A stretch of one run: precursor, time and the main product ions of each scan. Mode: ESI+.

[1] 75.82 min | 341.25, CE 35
'161.0542' '3'
'162.0850' '1'
'163.1006' '1'
'169.0191' '2'
'173.0419' '1'
'175.0787' '1'
'183.1314' '1'
'191.2150' '1'
'197.1589' '1'
'209.2074' '1'
'228.9868' '2'
'236.1866' '1'
'247.1637' '7'
'254.7644' '1'
'273.3286' '1'
'279.2120' '1'
'281.1526' '5'
'295.0951' '3'
'304.3658' '2'
'305.2269' '3'
'323.2498' '100'
'324.0372' '2'

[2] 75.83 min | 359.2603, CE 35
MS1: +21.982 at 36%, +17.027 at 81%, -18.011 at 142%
'123.0747' '1'
'190.9371' '2'
'201.0601' '1'
'209.1760' '1'
'225.1595' '2'
'237.1564' '2'
'247.1087' '1'
'251.1448' '16'
'255.0675' '2'
'259.1205' '1'
'265.1181' '4'
'269.2887' '1'
'281.1149' '1'
'323.2661' '9'
'324.0439' '2'
'326.0489' '2'
'341.2090' '100'
'342.1445' '5'

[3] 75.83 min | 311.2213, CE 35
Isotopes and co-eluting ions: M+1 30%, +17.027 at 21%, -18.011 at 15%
'124.9328' '1'
'149.1069' '3'
'154.9908' '2'
'157.1472' '3'
'164.9738' '4'
'181.0216' '4'
'184.9474' '2'
'196.9520' '3'
'211.0519' '3'
'220.0309' '2'
'221.2541' '2'
'223.0192' '3'
'227.1989' '7'
'229.2086' '3'
'243.1555' '5'
'247.2389' '3'
'251.0227' '2'
'252.8959' '1'
'257.3101' '1'
'275.1078' '14'
'293.2406' '100'

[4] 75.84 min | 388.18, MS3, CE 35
'327.1795' '2'
'342.2082' '22'
'355.1761' '3'
'359.2234' '2'
'373.2832' '100'

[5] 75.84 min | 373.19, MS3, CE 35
'211.0624' '3'
'212.1823' '1'
'257.2608' '2'
'258.1139' '6'
'272.2743' '1'
'272.9421' '2'
'299.2830' '2'
'300.3814' '10'
'301.2513' '12'
'302.0500' '4'
'303.1837' '2'
'312.1792' '5'
'313.1833' '3'
'314.1833' '2'
'315.2641' '2'
'327.2412' '28'
'328.1744' '3'
'329.0627' '6'
'330.2334' '25'
'331.2083' '5'
'343.2154' '8'
'345.1665' '35'
'355.1595' '40'
'356.0377' '2'
'357.4060' '15'
'358.1631' '100'
'359.2778' '9'
'371.0526' '1'

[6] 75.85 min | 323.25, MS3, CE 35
'95.1150' '5'
'105.0643' '6'
'109.2123' '11'
'125.0026' '5'
'131.1365' '5'
'135.2033' '16'
'141.0396' '5'
'143.1995' '5'
'149.1013' '19'
'161.1641' '8'
'169.0649' '11'
'171.2572' '5'
'175.1659' '18'
'182.9097' '31'
'185.0015' '9'
'188.8690' '5'
'191.1003' '8'
'197.0736' '6'
'202.8605' '6'
'207.3328' '8'
'211.0961' '10'
'247.4450' '23'
'251.4421' '11'
'267.1828' '18'
'269.5643' '10'
'281.2358' '9'
'287.3605' '9'
'305.2748' '100'

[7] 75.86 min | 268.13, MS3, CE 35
'184.1718' '2'
'212.1515' '100'
'252.1904' '6'

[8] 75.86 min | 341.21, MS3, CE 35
'111.0990' '9'
'118.4217' '4'
'121.0562' '10'
'134.8618' '3'
'147.2934' '3'
'159.0846' '3'
'191.1667' '4'
'212.8858' '3'
'228.9384' '3'
'230.8980' '5'
'234.9348' '2'
'245.1491' '2'
'247.2527' '17'
'251.3938' '18'
'269.3219' '2'
'270.2938' '4'
'271.1240' '11'
'287.1372' '6'
'295.4188' '4'
'303.6880' '4'
'305.1256' '2'
'313.3390' '6'
'323.3271' '100'
'333.3606' '3'

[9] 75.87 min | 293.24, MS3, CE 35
'95.0359' '3'
'141.0530' '8'
'153.0591' '19'
'163.2487' '5'
'169.1330' '49'
'179.0848' '7'
'185.2311' '5'
'188.9572' '29'
'191.0985' '12'
'194.7597' '13'
'197.2964' '6'
'206.9694' '12'
'217.1645' '6'
'229.5381' '14'
'235.2101' '56'
'237.0378' '12'
'247.5570' '18'
'249.2683' '5'
'257.3174' '5'
'274.1287' '3'
'275.2281' '100'

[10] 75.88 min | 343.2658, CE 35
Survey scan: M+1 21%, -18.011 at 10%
'158.9273' '1'
'247.2686' '1'
'273.2433' '1'
'307.0680' '3'
'315.1766' '1'
'325.2438' '100'

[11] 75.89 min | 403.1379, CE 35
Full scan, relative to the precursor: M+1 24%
'327.1708' '1'
'342.1799' '10'
'343.1797' '1'
'355.1355' '5'
'370.0724' '1'
'373.3063' '44'
'374.3757' '3'
'388.1396' '100'
'389.3169' '12'

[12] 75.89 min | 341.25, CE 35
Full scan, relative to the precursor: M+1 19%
'106.9812' '1'
'125.0449' '2'
'135.1589' '2'
'157.0505' '2'
'162.1033' '1'
'175.2014' '1'
'197.1658' '3'
'247.1183' '1'
'296.9655' '2'
'299.8373' '8'
'305.2953' '2'
'313.2769' '2'
'323.3423' '100'
'324.2232' '1'
'325.2397' '1'
'332.3799' '4'

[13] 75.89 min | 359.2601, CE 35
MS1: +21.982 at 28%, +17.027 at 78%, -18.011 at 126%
'135.1386' '2'
'161.0897' '1'
'175.8855' '2'
'187.0053' '3'
'217.1063' '1'
'236.0595' '1'
'251.3169' '9'
'269.1659' '1'
'285.0939' '2'
'299.0857' '2'
'312.8309' '2'
'315.2481' '2'
'323.2731' '9'
'328.0411' '2'
'341.2987' '100'

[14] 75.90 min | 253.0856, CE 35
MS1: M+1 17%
'105.0901' '5'
'107.0446' '9'
'114.1417' '4'
'129.0213' '5'
'150.9717' '94'
'152.0289' '34'
'153.0505' '18'
'165.1172' '9'
'184.9462' '12'
'191.9469' '14'
'194.0561' '47'
'195.1013' '4'
'199.0175' '7'
'207.1444' '5'
'208.0264' '8'
'225.2522' '27'
'226.0869' '14'
'233.0020' '15'
'235.2303' '100'
'236.2476' '50'
'237.2467' '20'
'245.2048' '12'

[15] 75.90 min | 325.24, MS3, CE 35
'94.9031' '9'
'99.0244' '4'
'109.0842' '15'
'118.7932' '2'
'123.2193' '3'
'131.0520' '5'
'143.1365' '3'
'154.9514' '2'
'157.0859' '3'
'168.9821' '14'
'183.1369' '7'
'185.1590' '9'
'198.4275' '7'
'201.3019' '3'
'206.9320' '2'
'210.9911' '5'
'229.3876' '3'
'239.3843' '3'
'243.5243' '4'
'247.2744' '77'
'252.9094' '3'
'255.3806' '3'
'279.0876' '4'
'282.8260' '3'
'307.2732' '100'

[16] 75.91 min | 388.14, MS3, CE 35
'283.0945' '1'
'296.1851' '1'
'342.2236' '26'
'355.2275' '7'
'359.1569' '5'
'373.1890' '100'

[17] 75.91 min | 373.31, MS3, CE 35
'148.1277' '2'
'301.1628' '4'
'302.1464' '13'
'311.8815' '15'
'313.2072' '7'
'327.1454' '35'
'330.3279' '27'
'343.1218' '6'
'345.1501' '19'
'346.3782' '11'
'355.1742' '18'
'355.9413' '17'
'357.5974' '22'
'358.1999' '100'
'359.1872' '26'

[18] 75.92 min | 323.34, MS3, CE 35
'92.9988' '7'
'106.9957' '14'
'131.1261' '6'
'133.0770' '12'
'135.0206' '18'
'139.0595' '8'
'142.7552' '10'
'143.4684' '11'
'146.7859' '4'
'152.9774' '8'
'168.9762' '25'
'183.2059' '8'
'197.0417' '36'
'199.1731' '10'
'202.7878' '11'
'204.9182' '14'
'223.3037' '10'
'227.3394' '9'
'239.1128' '5'
'241.2738' '15'
'245.3692' '15'
'246.6258' '7'
'247.3174' '20'
'248.9396' '12'
'267.2169' '6'
'279.4000' '16'
'287.4393' '8'
'305.3519' '100'

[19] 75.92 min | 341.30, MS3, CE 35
'120.8386' '7'
'187.1639' '7'
'198.1349' '5'
'218.3841' '5'
'229.1817' '11'
'233.1512' '7'
'251.0552' '5'
'323.2679' '100'

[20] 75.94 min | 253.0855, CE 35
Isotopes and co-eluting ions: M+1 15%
'103.1061' '3'
'122.9171' '2'
'127.0113' '5'
'129.1663' '11'
'135.0081' '12'
'138.9279' '10'
'141.0644' '7'
'143.0596' '2'
'147.0690' '5'
'151.0737' '100'
'152.0154' '12'
'152.8799' '3'
'155.0777' '4'
'161.1123' '5'
'167.1160' '5'
'179.1163' '4'
'183.1615' '2'
'186.8606' '9'
'195.0811' '2'
'197.0876' '12'
'199.1044' '6'
'207.2030' '3'
'211.0585' '12'
'217.1372' '38'
'225.1346' '34'
'235.1353' '68'
'238.2333' '9'
'239.2122' '12'

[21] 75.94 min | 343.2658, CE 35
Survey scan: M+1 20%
'307.3022' '5'
'325.3041' '100'

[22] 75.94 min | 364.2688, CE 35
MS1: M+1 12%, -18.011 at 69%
'113.8955' '5'
'126.9973' '19'
'134.9968' '9'
'137.0021' '7'
'145.8303' '5'
'147.0441' '6'
'153.2017' '6'
'161.1082' '6'
'173.1482' '22'
'185.1388' '8'
'187.1204' '10'
'189.1242' '18'
'197.2387' '19'
'203.1702' '6'
'218.9998' '15'
'248.0663' '8'
'275.1558' '8'
'278.0725' '8'
'291.2764' '11'
'295.3465' '6'
'305.0646' '29'
'315.2007' '17'
'328.8416' '22'
'333.1203' '9'
'334.9009' '6'
'346.3069' '100'
'347.1643' '49'
'355.3086' '11'

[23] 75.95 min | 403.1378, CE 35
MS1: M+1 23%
'292.9147' '1'
'342.2795' '6'
'343.3305' '2'
'355.2199' '3'
'373.2059' '44'
'374.2221' '3'
'385.2636' '2'
'386.2478' '2'
'388.1251' '100'
'389.1796' '7'

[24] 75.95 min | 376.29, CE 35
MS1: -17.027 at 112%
'123.0431' '17'
'149.0260' '11'
'179.8828' '14'
'180.9665' '15'
'193.0490' '20'
'194.9896' '19'
'196.9896' '10'
'199.1646' '9'
'231.0597' '14'
'252.2972' '27'
'262.2198' '14'
'274.1283' '54'
'280.2425' '8'
'287.1549' '11'
'291.3508' '23'
'308.8839' '10'
'313.3551' '10'
'314.3403' '10'
'317.0222' '7'
'326.7516' '19'
'329.2163' '8'
'336.0648' '11'
'341.2426' '49'
'345.2435' '14'
'349.3396' '5'
'358.1359' '82'
'359.0320' '100'
'360.3974' '19'

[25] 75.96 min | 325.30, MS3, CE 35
'95.1160' '2'
'111.0678' '2'
'118.6269' '2'
'121.0967' '2'
'123.0028' '4'
'124.9043' '2'
'128.8572' '5'
'130.7473' '2'
'148.9597' '4'
'151.1693' '5'
'155.0411' '3'
'171.0510' '4'
'173.2933' '3'
'176.8080' '2'
'179.0361' '4'
'183.0121' '3'
'185.1202' '5'
'197.0677' '5'
'200.7957' '2'
'205.1285' '3'
'211.0333' '7'
'225.1761' '2'
'243.2433' '2'
'247.1808' '24'
'255.3052' '2'
'257.3560' '2'
'297.4551' '2'
'307.2893' '100'

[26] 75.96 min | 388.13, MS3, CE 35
'279.3820' '2'
'296.3041' '2'
'313.0262' '1'
'327.5145' '2'
'341.5825' '4'
'342.2068' '18'
'370.1347' '6'
'372.2309' '1'
'373.2668' '100'

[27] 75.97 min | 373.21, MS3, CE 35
'211.4554' '6'
'273.1690' '3'
'301.0294' '5'
'302.1526' '5'
'326.3477' '10'
'327.2943' '11'
'329.1402' '5'
'330.3034' '25'
'331.0904' '11'
'342.3922' '10'
'345.2458' '62'
'346.2086' '12'
'355.1305' '46'
'356.8634' '5'
'358.0974' '100'
'359.2748' '15'

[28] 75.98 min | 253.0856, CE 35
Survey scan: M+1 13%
'99.0203' '2'
'105.0886' '4'
'108.9191' '4'
'110.8750' '3'
'127.0487' '3'
'133.0449' '12'
'141.1362' '2'
'145.0163' '3'
'146.8282' '3'
'149.1588' '2'
'150.9718' '100'
'152.0747' '14'
'161.0693' '2'
'182.0481' '5'
'184.9869' '5'
'186.0034' '2'
'193.0719' '7'
'195.0278' '5'
'197.1820' '12'
'199.2371' '10'
'206.2152' '3'
'207.2310' '8'
'211.1154' '11'
'217.1948' '22'
'225.1301' '37'
'235.2102' '83'
'238.0085' '19'
'251.1585' '3'

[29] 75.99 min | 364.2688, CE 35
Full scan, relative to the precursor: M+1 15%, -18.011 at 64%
'146.9786' '6'
'150.8970' '19'
'154.9797' '7'
'163.1563' '5'
'165.0926' '7'
'175.0690' '14'
'183.1215' '15'
'203.1066' '21'
'207.1657' '14'
'219.1817' '15'
'222.1550' '8'
'232.9547' '9'
'236.9777' '11'
'250.2745' '9'
'275.1879' '12'
'276.0653' '10'
'279.9796' '17'
'284.2404' '11'
'287.1878' '6'
'305.1320' '24'
'315.7756' '6'
'317.8330' '6'
'322.1271' '6'
'328.9385' '23'
'345.0005' '12'
'346.0667' '88'
'347.1601' '100'
'356.1774' '11'

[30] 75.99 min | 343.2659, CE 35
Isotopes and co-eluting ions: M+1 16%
'209.2135' '1'
'243.1860' '1'
'255.1555' '1'
'294.3333' '1'
'307.3283' '3'
'325.2652' '100'

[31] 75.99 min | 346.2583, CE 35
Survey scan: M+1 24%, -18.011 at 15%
'127.0538' '12'
'151.1454' '23'
'157.1771' '8'
'186.0165' '10'
'197.1482' '42'
'200.8799' '13'
'206.7794' '12'
'211.1524' '11'
'213.2157' '12'
'223.0168' '18'
'231.7944' '17'
'235.2313' '25'
'239.0779' '39'
'241.1084' '28'
'251.9363' '5'
'273.1403' '10'
'275.3109' '25'
'293.2447' '48'
'295.1772' '14'
'297.3269' '32'
'298.3651' '20'
'300.2560' '21'
'311.1436' '18'
'315.2657' '64'
'328.0173' '41'
'328.7598' '100'

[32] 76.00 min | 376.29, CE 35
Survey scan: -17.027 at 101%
'131.0674' '8'
'184.9771' '10'
'193.1027' '50'
'195.1035' '8'
'209.0621' '16'
'210.1253' '10'
'217.9819' '6'
'225.1795' '11'
'233.2831' '8'
'244.1186' '7'
'249.3099' '7'
'260.1569' '18'
'267.1656' '28'
'285.0343' '9'
'290.8220' '14'
'294.7378' '12'
'301.0208' '6'
'313.1053' '9'
'327.0085' '39'
'331.9810' '21'
'341.2589' '88'
'344.9743' '32'
'347.2122' '17'
'348.3720' '10'
'358.1930' '28'
'359.0527' '100'
'366.7625' '20'
'369.9312' '10'

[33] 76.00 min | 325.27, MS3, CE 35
'94.9455' '9'
'120.7867' '9'
'125.1324' '4'
'129.0211' '9'
'130.8215' '5'
'139.2872' '6'
'142.8683' '10'
'144.9277' '7'
'150.9771' '4'
'152.7031' '4'
'164.9089' '5'
'169.0656' '6'
'171.1364' '9'
'172.9985' '15'
'177.1334' '6'
'179.1378' '5'
'180.8903' '5'
'195.0112' '8'
'196.7707' '7'
'211.0244' '7'
'225.0624' '6'
'229.2554' '4'
'243.2116' '8'
'247.2694' '51'
'249.2613' '8'
'255.0743' '9'
'289.2090' '7'
'307.2747' '100'

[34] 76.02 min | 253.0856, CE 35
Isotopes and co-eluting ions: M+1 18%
'97.0083' '6'
'104.9650' '8'
'109.0569' '3'
'128.9840' '10'
'150.9463' '100'
'152.1455' '9'
'159.0022' '4'
'164.9111' '5'
'167.1268' '3'
'176.9754' '10'
'181.1449' '3'
'183.9869' '2'
'185.2038' '7'
'191.2385' '4'
'195.1497' '3'
'197.0664' '10'
'198.8029' '9'
'207.1418' '6'
'212.2442' '11'
'217.1665' '21'
'225.1210' '20'
'226.1232' '14'
'232.1136' '10'
'235.0216' '65'
'235.7503' '14'
'238.1015' '18'
'247.1523' '10'
'251.1254' '2'

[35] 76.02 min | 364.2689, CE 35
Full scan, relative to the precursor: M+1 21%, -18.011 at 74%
'110.8912' '17'
'121.0696' '7'
'125.0616' '6'
'132.9650' '15'
'135.0466' '18'
'146.9901' '13'
'149.0950' '6'
'155.2003' '6'
'159.1341' '8'
'189.2094' '17'
'203.1599' '6'
'215.0130' '7'
'228.1560' '4'
'237.2314' '5'
'248.2471' '12'
'251.1237' '7'
'270.8909' '6'
'273.8548' '21'
'278.9462' '7'
'295.1620' '12'
'305.0845' '17'
'319.1247' '33'
'328.6572' '52'
'332.9679' '12'
'336.2433' '11'
'342.3427' '20'
'345.8540' '100'
'346.8633' '83'

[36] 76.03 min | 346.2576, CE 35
'121.9701' '8'
'136.9945' '5'
'140.9886' '8'
'154.8747' '7'
'159.2041' '5'
'169.0322' '6'
'182.9655' '6'
'217.1068' '8'
'227.2572' '14'
'234.9863' '6'
'239.1623' '8'
'241.0382' '11'
'249.2786' '10'
'253.1249' '15'
'256.2153' '6'
'257.2383' '12'
'275.1738' '31'
'278.7672' '6'
'293.3466' '25'
'297.1407' '7'
'310.0673' '18'
'310.8596' '12'
'312.9921' '6'
'314.9001' '12'
'323.9242' '6'
'325.2943' '12'
'328.1290' '100'
'329.1195' '25'

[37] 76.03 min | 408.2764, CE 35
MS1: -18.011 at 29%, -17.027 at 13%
'188.8252' '8'
'211.1354' '6'
'220.8646' '7'
'226.9657' '8'
'243.1451' '14'
'245.0912' '20'
'259.0559' '5'
'265.2888' '23'
'271.1169' '6'
'283.0201' '11'
'301.0476' '5'
'318.3265' '7'
'323.2951' '11'
'327.2513' '14'
'341.2770' '16'
'349.3066' '6'
'355.1814' '50'
'359.1423' '32'
'361.8823' '6'
'363.0818' '7'
'366.2348' '5'
'367.1613' '5'
'372.3525' '32'
'373.2669' '21'
'377.4292' '10'
'390.2982' '100'
'391.2278' '62'
'399.7652' '22'

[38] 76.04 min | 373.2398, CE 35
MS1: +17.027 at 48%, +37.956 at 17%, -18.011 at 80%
'131.0102' '3'
'173.1420' '5'
'183.0759' '2'
'185.1359' '4'
'190.7704' '2'
'200.1540' '2'
'212.9271' '3'
'240.9048' '2'
'243.2476' '3'
'250.2251' '4'
'251.2301' '8'
'255.0937' '4'
'265.1034' '11'
'279.3271' '9'
'281.2088' '12'
'283.0170' '13'
'295.1768' '2'
'309.0715' '6'
'327.1657' '6'
'337.2663' '2'
'339.1657' '2'
'339.7989' '2'
'342.2542' '3'
'346.0526' '1'
'355.1872' '100'
'356.2993' '5'
'358.0179' '2'
'364.3944' '6'

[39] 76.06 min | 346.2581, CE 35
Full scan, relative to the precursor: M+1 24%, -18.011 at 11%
'153.0435' '7'
'159.1758' '7'
'169.1222' '16'
'186.9041' '7'
'193.1699' '12'
'209.0635' '7'
'211.1550' '14'
'214.7883' '11'
'235.1875' '13'
'237.2404' '9'
'241.1441' '11'
'247.0687' '7'
'253.1574' '12'
'255.0696' '20'
'261.0499' '7'
'275.3389' '41'
'293.2391' '60'
'297.2103' '19'
'300.9820' '12'
'305.2207' '11'
'310.2585' '33'
'311.0903' '17'
'315.2515' '14'
'317.7234' '13'
'323.0566' '10'
'327.3605' '20'
'328.3088' '100'
'329.2512' '10'

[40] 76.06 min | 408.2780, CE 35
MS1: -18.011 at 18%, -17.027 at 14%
'141.1407' '4'
'155.0688' '4'
'185.2237' '7'
'191.1101' '8'
'203.1417' '3'
'210.9549' '7'
'228.8822' '4'
'233.1295' '3'
'241.1011' '7'
'260.0906' '11'
'265.1414' '17'
'301.3416' '8'
'310.1509' '8'
'315.2012' '6'
'323.2325' '42'
'326.7759' '8'
'332.3300' '10'
'337.2523' '14'
'341.2590' '20'
'354.7524' '11'
'359.1048' '17'
'362.2238' '10'
'363.3807' '7'
'367.2613' '9'
'373.0937' '13'
'378.3662' '6'
'390.4010' '100'
'391.4659' '24'

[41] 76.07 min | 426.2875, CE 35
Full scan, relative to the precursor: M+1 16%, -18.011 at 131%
'142.8208' '1'
'183.1208' '10'
'245.2295' '6'
'249.1493' '2'
'263.2493' '5'
'269.2235' '9'
'281.1636' '7'
'295.0626' '4'
'307.3778' '7'
'311.9533' '1'
'336.4046' '4'
'337.1091' '6'
'339.1998' '11'
'355.3061' '10'
'370.3635' '3'
'377.0765' '8'
'380.1414' '4'
'381.2748' '2'
'384.3340' '4'
'385.3304' '2'
'389.9897' '11'
'391.2328' '17'
'395.2766' '19'
'405.6543' '4'
'408.2835' '100'
'409.3771' '2'

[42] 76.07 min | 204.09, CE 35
'93.9472' '1'
'95.9326' '16'
'96.9187' '2'
'113.9750' '47'
'126.0191' '57'
'127.0060' '4'
'137.8952' '30'
'143.9849' '86'
'144.8905' '9'
'149.9708' '6'
'156.0701' '23'
'161.9948' '5'
'163.0275' '2'
'167.8978' '100'
'185.9893' '59'

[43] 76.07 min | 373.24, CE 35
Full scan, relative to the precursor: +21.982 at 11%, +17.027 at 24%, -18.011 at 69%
'147.0593' '6'
'158.9473' '6'
'161.1721' '5'
'173.1904' '9'
'207.1727' '5'
'227.0426' '6'
'238.8353' '7'
'245.1654' '7'
'255.8897' '7'
'258.9954' '5'
'262.9608' '4'
'265.1837' '7'
'279.1693' '43'
'281.0732' '14'
'283.1799' '20'
'298.3581' '7'
'299.2495' '9'
'308.8484' '6'
'317.2829' '7'
'333.1451' '5'
'337.2014' '35'
'340.8374' '10'
'342.0761' '5'
'342.8098' '7'
'354.6868' '28'
'355.3063' '100'
'356.2914' '11'
'364.4069' '19'

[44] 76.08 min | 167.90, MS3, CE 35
'79.8896' '11'
'98.0376' '8'
'98.9625' '2'
'107.8232' '12'
'108.9335' '22'
'110.0074' '100'
'124.0518' '9'
'124.8796' '4'
'125.9545' '95'
'127.1365' '10'
'137.8480' '13'
'142.1460' '4'
'150.0828' '51'
'153.4749' '4'

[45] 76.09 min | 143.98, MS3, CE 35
'113.8149' '3'
'126.0098' '100'

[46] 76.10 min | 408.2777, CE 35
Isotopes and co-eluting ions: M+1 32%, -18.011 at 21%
'122.8931' '5'
'174.9025' '10'
'182.9461' '4'
'225.2377' '14'
'249.2381' '4'
'257.2902' '14'
'265.0481' '8'
'281.1198' '10'
'297.1517' '4'
'301.3009' '4'
'315.2775' '8'
'322.3666' '7'
'323.3543' '18'
'337.2750' '14'
'341.2460' '40'
'343.2800' '21'
'347.3427' '4'
'355.1815' '40'
'362.2111' '22'
'366.8037' '7'
'372.2789' '34'
'373.1693' '17'
'377.2071' '5'
'377.9448' '7'
'390.1811' '100'
'391.0036' '11'
'391.7160' '9'
'399.3178' '28'

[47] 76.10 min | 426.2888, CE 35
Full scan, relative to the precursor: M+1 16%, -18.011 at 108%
'156.9722' '4'
'173.1763' '3'
'223.1800' '13'
'254.0109' '4'
'263.1867' '3'
'265.2376' '6'
'272.8694' '19'
'281.1982' '5'
'309.1664' '6'
'318.3145' '16'
'323.2241' '7'
'339.3576' '4'
'340.1745' '8'
'362.4280' '8'
'368.2248' '8'
'377.4071' '7'
'390.1431' '7'
'391.3775' '16'
'394.9428' '9'
'408.2373' '100'
'409.3162' '36'
'416.7926' '7'

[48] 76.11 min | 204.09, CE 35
'83.9043' '3'
'84.9421' '2'
'95.9324' '11'
'96.9172' '1'
'113.9591' '61'
'126.0377' '35'
'126.8578' '4'
'133.1265' '2'
'137.9543' '25'
'143.9511' '100'
'145.0466' '5'
'150.0023' '5'
'156.0645' '20'
'162.1150' '7'
'167.9535' '95'
'174.1076' '2'
'186.0720' '54'
'186.9440' '1'

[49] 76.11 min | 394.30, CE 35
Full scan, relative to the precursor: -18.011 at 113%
'147.1286' '24'
'165.1606' '15'
'168.9293' '14'
'214.9735' '6'
'230.1671' '24'
'230.9967' '12'
'232.1868' '34'
'233.2140' '17'
'236.9216' '9'
'261.9480' '17'
'263.1211' '13'
'264.1259' '5'
'293.1238' '9'
'303.7899' '64'
'309.1511' '17'
'312.1222' '21'
'317.0240' '14'
'319.6812' '14'
'320.3005' '5'
'345.0234' '47'
'353.1163' '20'
'362.9766' '9'
'376.4106' '100'

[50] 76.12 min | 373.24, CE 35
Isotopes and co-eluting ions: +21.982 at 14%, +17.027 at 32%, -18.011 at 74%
'138.9243' '2'
'182.9748' '2'
'187.0135' '5'
'217.0259' '5'
'240.9777' '2'
'243.1435' '3'
'251.1182' '3'
'253.2569' '2'
'255.0325' '5'
'257.0489' '3'
'263.0197' '3'
'265.1563' '11'
'279.1640' '12'
'281.2261' '6'
'283.0864' '4'
'297.1500' '3'
'299.3228' '3'
'309.2247' '3'
'313.2470' '2'
'314.1554' '2'
'316.9976' '5'
'328.2084' '2'
'329.2978' '3'
'337.3672' '14'
'340.3127' '2'
'343.3684' '5'
'345.2928' '2'
'355.2612' '100'

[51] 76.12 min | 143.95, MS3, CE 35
'125.9065' '100'

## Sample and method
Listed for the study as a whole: food metagenome, blank sample
Acquired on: LTQ-FT (Thermo Fisher Scientific)
Run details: food: Lactic acid bacteria beverages; organism: food metagenome
Data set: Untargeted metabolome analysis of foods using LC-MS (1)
